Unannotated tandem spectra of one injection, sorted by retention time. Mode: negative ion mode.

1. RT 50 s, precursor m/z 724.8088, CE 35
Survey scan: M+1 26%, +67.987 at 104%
strong (>30%): 112.9852 236.8484 248.8996 248.9136 316.8877 332.9908 452.8637 487.9314 652.0837

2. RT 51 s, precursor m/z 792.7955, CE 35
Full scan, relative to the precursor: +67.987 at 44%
strong (>30%): 115.1337 171.9572 214.8252 310.7496 316.8874 350.8560 389.6772 419.6945 452.7976 452.8609 742.2594

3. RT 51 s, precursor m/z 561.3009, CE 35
strong (>30%): 99.8708 112.9847 123.9833 170.8166 183.8253 188.9664 198.0735 242.2447 293.0761 318.6985 415.6825 499.2969

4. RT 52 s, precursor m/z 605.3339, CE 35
strong (>30%): 100.9330 115.9201 158.9746
medium (5-30%): 112.9849

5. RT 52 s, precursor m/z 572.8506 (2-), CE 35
strong (>30%): 173.4049
medium (5-30%): 174.9545 191.4459 193.5253 197.8848 207.2625 231.5829 232.0020 237.8747 364.6019 496.9050 500.7885 657.6138 992.3770

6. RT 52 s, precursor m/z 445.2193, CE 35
strong (>30%): 68.9952 112.9849
medium (5-30%): 104.9531 230.0179
weak (<5%): 149.8753 392.1551 399.6583

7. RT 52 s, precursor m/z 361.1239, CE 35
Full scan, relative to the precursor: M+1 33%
strong (>30%): 61.9878
medium (5-30%): 175.0557 276.9466 311.2058

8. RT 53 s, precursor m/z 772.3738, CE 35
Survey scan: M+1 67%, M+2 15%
strong (>30%): 100.9329 115.9197 118.0116 127.8331 158.9745 295.9030 717.0710
medium (5-30%): 109.9398 111.9759 120.1446

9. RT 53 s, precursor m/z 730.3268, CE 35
strong (>30%): 100.9335 115.9205 158.9752 684.4351

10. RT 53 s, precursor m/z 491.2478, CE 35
strong (>30%): 100.9330 115.9199 158.9745
medium (5-30%): 70.9973 86.1060 102.9018 106.9231 142.8253 170.2013 180.9193 344.1726 430.0907 445.3531

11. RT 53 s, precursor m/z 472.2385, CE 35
strong (>30%): 99.0294 119.1305 134.9960 175.8969

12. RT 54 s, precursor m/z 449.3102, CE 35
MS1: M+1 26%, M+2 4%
strong (>30%): 90.1090 245.8031 272.7652 375.3735

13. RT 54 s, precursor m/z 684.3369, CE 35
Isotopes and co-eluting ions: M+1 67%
strong (>30%): 112.9851 213.1984 246.1916 318.0243 354.8117 419.6667 434.2320 608.3668

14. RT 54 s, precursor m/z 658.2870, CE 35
strong (>30%): 480.2955 612.3919
medium (5-30%): 115.9200 147.1727 158.9747 179.0113 358.6880 375.2373 433.7320 446.7488 462.2865 548.9863 589.7751 600.3979

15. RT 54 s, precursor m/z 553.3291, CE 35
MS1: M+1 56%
strong (>30%): 100.9331 115.9200 142.9728 158.9745 419.0106 465.5702

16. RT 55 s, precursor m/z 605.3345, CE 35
strong (>30%): 100.9329 115.9201 158.9746
medium (5-30%): 83.9846 112.9849 116.0123 149.9228 237.1479 248.9594

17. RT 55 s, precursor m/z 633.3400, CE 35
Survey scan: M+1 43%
strong (>30%): 97.9671 106.9650 240.7470 244.2382 256.8933 541.3875 570.8342

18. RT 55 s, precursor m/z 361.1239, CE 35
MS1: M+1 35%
strong (>30%): 61.9878 173.4057
medium (5-30%): 70.5061 80.1461 93.2927 98.8446 105.7137 136.7271 150.3028 171.2009

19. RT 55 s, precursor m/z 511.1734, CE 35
strong (>30%): 102.9563 112.9849 238.9303 260.8833 333.0719 366.8750 465.1679
medium (5-30%): 75.9246

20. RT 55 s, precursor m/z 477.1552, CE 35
strong (>30%): 477.1558
medium (5-30%): 107.8763 172.9280 179.9795 221.0961 469.4809

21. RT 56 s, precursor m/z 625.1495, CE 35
strong (>30%): 142.8891 158.9745 210.0396 457.9217

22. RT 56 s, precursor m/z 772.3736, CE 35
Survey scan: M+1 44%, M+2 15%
strong (>30%): 100.9329 109.9221 115.9199 155.0211 158.9745 196.8177 214.7468 234.1197 237.0593 365.6593 536.7823
medium (5-30%): 112.9685 122.0383

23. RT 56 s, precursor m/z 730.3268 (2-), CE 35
strong (>30%): 173.3993 173.4089
medium (5-30%): 158.9745 208.2451 242.5885 244.3036 281.4316 436.6713 548.9731 552.3355 679.8905 684.4305 1149.8149

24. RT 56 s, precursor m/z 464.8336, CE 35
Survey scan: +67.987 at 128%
strong (>30%): 260.8717 328.8600
medium (5-30%): 95.0587 280.3040 285.1443 352.3394 358.2651 367.3121 396.8470

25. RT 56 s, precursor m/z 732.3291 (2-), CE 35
strong (>30%): 173.4042
medium (5-30%): 145.6722 146.1410 150.6517 163.4808 200.9314 232.8309 261.1320 279.1533 285.0734 316.8487 669.9574 1212.0114

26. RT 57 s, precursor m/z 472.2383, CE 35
strong (>30%): 281.7797 298.7019 326.9859 354.0998 391.0411

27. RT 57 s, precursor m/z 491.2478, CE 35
strong (>30%): 100.9329 115.9200 158.9744
medium (5-30%): 73.9754 74.0647 84.9295 305.9645 331.2648

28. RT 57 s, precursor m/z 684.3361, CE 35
strong (>30%): 112.9847 148.0852 171.0336 487.3850 514.3926 555.2311 624.8766

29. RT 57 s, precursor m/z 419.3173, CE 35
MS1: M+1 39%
strong (>30%): 89.0238 148.9560 191.2458 398.7795
medium (5-30%): 68.9895 145.9795 150.1764 160.9138 178.0816 294.9990 318.2596

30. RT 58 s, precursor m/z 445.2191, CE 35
strong (>30%): 68.9952 112.9849 173.4072
medium (5-30%): 85.4472 95.4498 104.9533 129.4743 153.2363 179.5381
weak (<5%): 77.6761 132.6580 135.3145 212.5212 216.6284

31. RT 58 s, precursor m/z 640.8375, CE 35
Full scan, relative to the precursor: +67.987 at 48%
strong (>30%): 92.8825 196.1689 207.8675 392.6701 557.2344 610.1117 624.8427

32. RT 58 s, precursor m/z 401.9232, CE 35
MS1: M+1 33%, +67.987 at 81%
strong (>30%): 115.9206 129.9750 157.1093
medium (5-30%): 137.0590

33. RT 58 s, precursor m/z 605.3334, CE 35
strong (>30%): 100.9329 115.9200 158.9746
medium (5-30%): 112.9849 123.1140 144.9790 211.8923 223.1366 290.8318

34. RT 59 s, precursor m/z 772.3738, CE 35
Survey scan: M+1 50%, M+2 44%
strong (>30%): 100.9329 115.9199 158.9745 209.1738 284.8210 388.0430 545.5640 594.3818 662.5872 679.5745 726.4790
medium (5-30%): 246.0406 247.7346 530.7394

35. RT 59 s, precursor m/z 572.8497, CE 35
strong (>30%): 164.9260 173.1025 174.9548 376.3304 536.2838

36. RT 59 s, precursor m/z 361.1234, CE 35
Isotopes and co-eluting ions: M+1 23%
strong (>30%): 61.9878
medium (5-30%): 94.0237 94.9407 172.9741 173.2242 301.0319 327.1939 354.8064

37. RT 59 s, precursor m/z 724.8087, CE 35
strong (>30%): 153.0495 210.2305 223.9284 243.0703 248.8999 316.8869 319.9568 408.8620 530.2012

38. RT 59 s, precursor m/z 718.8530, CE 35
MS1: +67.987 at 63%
strong (>30%): 134.8246 174.9563 231.7975 237.1144 242.9436 310.3578 417.6925

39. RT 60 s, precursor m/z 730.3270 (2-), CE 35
strong (>30%): 173.4044
medium (5-30%): 158.9742 175.2746 179.4315 189.3215 266.8795 281.0589 370.4883 552.3378 594.3820 609.0099 684.4302 1143.4264 1145.7656

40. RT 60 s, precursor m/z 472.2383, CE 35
strong (>30%): 198.8583 214.7817 347.1937 371.8902

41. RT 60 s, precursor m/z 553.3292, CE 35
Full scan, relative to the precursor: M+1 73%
strong (>30%): 73.0203 100.9329 111.8515 115.9201 122.9450 141.9123 151.1241 158.9752 163.9815 276.3156 346.2577 386.3838 407.8778

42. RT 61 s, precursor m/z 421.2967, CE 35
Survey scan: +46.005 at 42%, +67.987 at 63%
strong (>30%): 89.0238 123.0885 148.0679 148.9561 163.1870 181.9162 227.8988 306.0013 357.2826
medium (5-30%): 163.0824

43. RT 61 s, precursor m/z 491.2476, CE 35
strong (>30%): 100.9329 115.9200 158.9745
medium (5-30%): 107.0163 161.2071 181.8212 285.1564 334.1447 336.1145 340.8668 445.3514 479.9678

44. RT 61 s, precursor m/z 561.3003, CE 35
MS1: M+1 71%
strong (>30%): 110.0023 112.9850 331.8915 501.5639

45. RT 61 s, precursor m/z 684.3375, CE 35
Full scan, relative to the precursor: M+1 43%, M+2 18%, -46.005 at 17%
strong (>30%): 85.9948 112.9850 130.0665 155.0500 198.1959 262.2293 263.8382 265.1500 403.9680 644.5753

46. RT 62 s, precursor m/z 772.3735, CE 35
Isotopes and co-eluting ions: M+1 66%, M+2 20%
strong (>30%): 100.9328 115.9197 158.9743 187.9878 196.8468 363.3311 387.4233 436.7427 450.9165 459.1416 577.5355 726.4795
medium (5-30%): 123.0034 149.1790

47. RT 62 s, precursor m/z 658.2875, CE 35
strong (>30%): 480.2950 612.3914
medium (5-30%): 87.9205 89.9109 100.9330 112.9848 266.0862 368.1073 375.2375 462.2859 574.4628 634.9592 649.0460

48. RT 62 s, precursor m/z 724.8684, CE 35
strong (>30%): 82.0410 91.0150 112.9856 248.9003 336.7519 342.9598 360.0957 384.8759 390.9394 452.8623

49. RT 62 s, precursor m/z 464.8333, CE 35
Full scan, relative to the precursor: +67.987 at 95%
strong (>30%): 260.8717 328.8601
medium (5-30%): 75.9247 84.0863 112.9852 172.8031 244.8945 286.9880 288.2607 295.2404 370.4125 396.8468 453.2957

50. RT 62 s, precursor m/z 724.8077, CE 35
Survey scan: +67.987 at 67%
strong (>30%): 94.9178 99.9246 112.9856 123.1116 248.8995 520.8495

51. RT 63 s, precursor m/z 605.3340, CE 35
strong (>30%): 100.9330 115.9201 158.9745
medium (5-30%): 82.8831 98.8740 123.1351 128.9233 478.4038

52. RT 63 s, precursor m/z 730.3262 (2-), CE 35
strong (>30%): 173.4057
medium (5-30%): 158.9741 264.7854 336.2536 353.1855 462.2861 526.0474 552.3331 626.9668 684.4286 1001.1830 1067.5259 1091.4482 1336.4935

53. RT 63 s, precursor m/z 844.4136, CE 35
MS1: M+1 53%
strong (>30%): 94.8961 105.8493 108.9872 112.1139 226.1572 827.0256

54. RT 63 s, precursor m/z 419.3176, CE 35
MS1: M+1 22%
strong (>30%): 89.0237 112.9370 357.2825
medium (5-30%): 122.9185

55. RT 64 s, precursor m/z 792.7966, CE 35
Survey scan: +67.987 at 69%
strong (>30%): 90.8869 112.9847 122.9618 141.0852 142.8728 212.9606 306.7705 350.9762

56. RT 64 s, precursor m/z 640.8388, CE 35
strong (>30%): 123.9358 170.1222 177.1363 392.4734 425.7927 444.0937 464.8580 488.8701 494.1796 531.0525 538.4124 553.7261 636.8683

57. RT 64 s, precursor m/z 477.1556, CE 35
strong (>30%): 477.1560
medium (5-30%): 82.0945 87.9578 104.9536 112.0859 130.9768 154.0670 154.1380 155.9279 157.8132 191.1389 219.1759 300.3164

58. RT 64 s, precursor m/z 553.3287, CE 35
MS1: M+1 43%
strong (>30%): 100.9331 115.9198 158.9742 284.8413 443.9487 503.5962 506.9352

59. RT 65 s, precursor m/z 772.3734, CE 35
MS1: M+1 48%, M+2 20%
strong (>30%): 100.9329 115.9201 123.0636 123.0707 158.9745 397.7343 629.1229 711.7374

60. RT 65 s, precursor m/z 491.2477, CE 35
strong (>30%): 100.9329 115.9200 158.9745
medium (5-30%): 99.9249 278.8636 300.9436 316.7682 331.2662 362.7137 400.2534 445.3498

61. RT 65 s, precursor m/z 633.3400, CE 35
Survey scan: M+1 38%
strong (>30%): 134.9407 248.9723 365.8391 460.0898 533.6637

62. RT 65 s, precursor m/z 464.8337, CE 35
strong (>30%): 260.8718 328.8589
medium (5-30%): 102.0352 192.9256 303.0259 330.4035 396.8464 400.3360 402.7167 421.4586

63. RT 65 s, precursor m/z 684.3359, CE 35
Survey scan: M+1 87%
strong (>30%): 112.9848 117.1489 117.9507 147.1310 506.3189

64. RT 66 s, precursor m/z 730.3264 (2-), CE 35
strong (>30%): 173.4059
medium (5-30%): 150.3191 158.9743 188.7028 234.3716 249.9057 260.6401 349.0855 462.2836 552.3333 559.0700 684.4285 987.2063 1245.0441

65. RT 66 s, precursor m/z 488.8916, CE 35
strong (>30%): 72.1054 91.0529 134.0471 148.9564 210.1132 216.9432 230.8578 274.9655 284.9301 437.3358

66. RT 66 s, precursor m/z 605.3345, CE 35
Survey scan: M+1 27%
strong (>30%): 100.9330 115.9200 158.9746
medium (5-30%): 90.0155 112.9848 126.0568 154.0867 223.0093 266.1000

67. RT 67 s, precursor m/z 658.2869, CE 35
strong (>30%): 480.2950 612.3913
medium (5-30%): 100.9331 112.0104 112.0575 153.1858 158.9748 220.7438 255.0993 375.2376 462.2848 571.5345

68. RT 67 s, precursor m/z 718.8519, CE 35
strong (>30%): 114.9896 166.0278 174.9563 215.9810 310.8693 366.7162 378.9197 405.9765

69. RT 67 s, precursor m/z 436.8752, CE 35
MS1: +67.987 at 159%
strong (>30%): 95.0033 103.9950 111.9580 164.9262 182.0915 195.8502 214.2099 242.8797 276.7582

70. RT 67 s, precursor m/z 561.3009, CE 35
strong (>30%): 123.0492 141.9581 165.1458 206.8581 212.9809 254.9151 258.8458 457.4438

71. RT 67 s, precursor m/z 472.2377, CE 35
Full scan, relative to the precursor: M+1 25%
strong (>30%): 100.8783 102.0418 171.9450 199.2202 235.0218 293.7486 386.9571 406.8524

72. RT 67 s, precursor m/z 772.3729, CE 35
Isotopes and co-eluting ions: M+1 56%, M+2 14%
strong (>30%): 100.9329 115.9199 158.9744
medium (5-30%): 92.8885 99.0848 201.7984 210.9771 475.3170 726.4668

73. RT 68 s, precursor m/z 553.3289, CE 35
strong (>30%): 87.9905 100.9329 158.9744 185.1561 188.1489 190.0561 306.6870 328.8972 380.4045 469.7954

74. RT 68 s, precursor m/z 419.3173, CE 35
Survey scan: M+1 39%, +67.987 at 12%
strong (>30%): 89.0238 90.0696 98.9733 104.0237 105.9483 107.9284 126.1573 148.9560 228.1678 284.9285 307.6757 356.6825 357.2812 373.3589

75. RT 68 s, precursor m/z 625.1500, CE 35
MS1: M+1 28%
strong (>30%): 100.9331 148.9556 152.9398 158.9743 279.2018 284.9310 404.0560 404.6951 579.2548

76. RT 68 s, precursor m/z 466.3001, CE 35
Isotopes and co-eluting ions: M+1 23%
strong (>30%): 83.9851 114.8671 137.0956 137.8441 172.1017 386.3503 423.8763 428.9659

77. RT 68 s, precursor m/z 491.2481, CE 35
strong (>30%): 100.9330 115.9199 158.9745
medium (5-30%): 72.9034 77.9979 99.9249 445.3498

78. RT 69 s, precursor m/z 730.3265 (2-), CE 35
strong (>30%): 173.4064
medium (5-30%): 158.9744 272.9046 462.2839 520.0098 536.1421 552.3338 572.0099 594.3808 639.1728 654.7100 684.4329 700.8895 1078.4346

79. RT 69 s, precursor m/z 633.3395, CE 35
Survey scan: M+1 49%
strong (>30%): 114.9091 219.9086 501.5372 547.7899

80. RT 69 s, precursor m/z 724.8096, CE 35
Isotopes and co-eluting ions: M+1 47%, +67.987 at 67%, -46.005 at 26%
strong (>30%): 112.9857 122.9626 248.9001 309.6870 354.1201 371.9622 384.8751 386.0742 398.4296 452.8627 475.9048 481.0980 527.5908 594.2150

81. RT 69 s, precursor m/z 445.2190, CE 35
strong (>30%): 68.9951 112.9849
medium (5-30%): 436.5133
weak (<5%): 66.9722 92.0755 133.0592

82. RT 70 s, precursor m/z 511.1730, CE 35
strong (>30%): 80.8777 83.0109 85.9095 102.9561 112.9850 234.0402 238.9296 306.9169 333.0712 449.1049 465.1678
medium (5-30%): 248.1965 272.1613 339.1098

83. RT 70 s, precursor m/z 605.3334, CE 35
strong (>30%): 100.9330 115.9199 158.9745
medium (5-30%): 76.0164 98.0128 112.9850 206.1602 239.8858 285.0824

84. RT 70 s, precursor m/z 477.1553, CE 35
strong (>30%): 477.1560
medium (5-30%): 104.0107 371.3031 440.6550

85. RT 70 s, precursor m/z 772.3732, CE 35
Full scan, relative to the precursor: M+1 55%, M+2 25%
strong (>30%): 100.9329 115.9198 158.9743 439.1429 517.0834 594.3716 652.4214 666.9843 740.3186
medium (5-30%): 90.0980 102.0298 103.0259

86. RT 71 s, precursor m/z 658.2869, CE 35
strong (>30%): 480.2948 612.3915
medium (5-30%): 130.1598 158.9745 190.1799 375.2377 462.2827 642.6033

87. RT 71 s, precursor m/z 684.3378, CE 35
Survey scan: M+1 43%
strong (>30%): 81.0320 112.9850 134.0161 158.9204 163.8181 208.8729 288.2894 521.0140 675.3956

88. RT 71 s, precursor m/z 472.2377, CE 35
strong (>30%): 119.0910 142.9584 181.9434 273.7964 288.2686 317.2027

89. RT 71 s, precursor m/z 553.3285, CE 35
strong (>30%): 100.9328 105.0016 115.9201 158.9747 167.1398 369.9489

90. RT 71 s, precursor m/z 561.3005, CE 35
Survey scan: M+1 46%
strong (>30%): 76.9774 79.0629 103.0361 112.9850 412.1478 469.4282

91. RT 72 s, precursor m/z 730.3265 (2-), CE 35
strong (>30%): 158.9746 173.4030 552.3344 684.4313
medium (5-30%): 202.7416 248.5302 264.0605 395.1495 398.7421 462.2864 594.3806 687.7672 1277.4813 1321.5486

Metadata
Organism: Homo sapiens
MS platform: Obitrap ID-X Tribrid
Method: HILIC, negative ESI, metabolomics
Time: 834 days post-mortem
Decomposition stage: Skeletonised
Clinical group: deceased body donor
Material: tibial bone
Data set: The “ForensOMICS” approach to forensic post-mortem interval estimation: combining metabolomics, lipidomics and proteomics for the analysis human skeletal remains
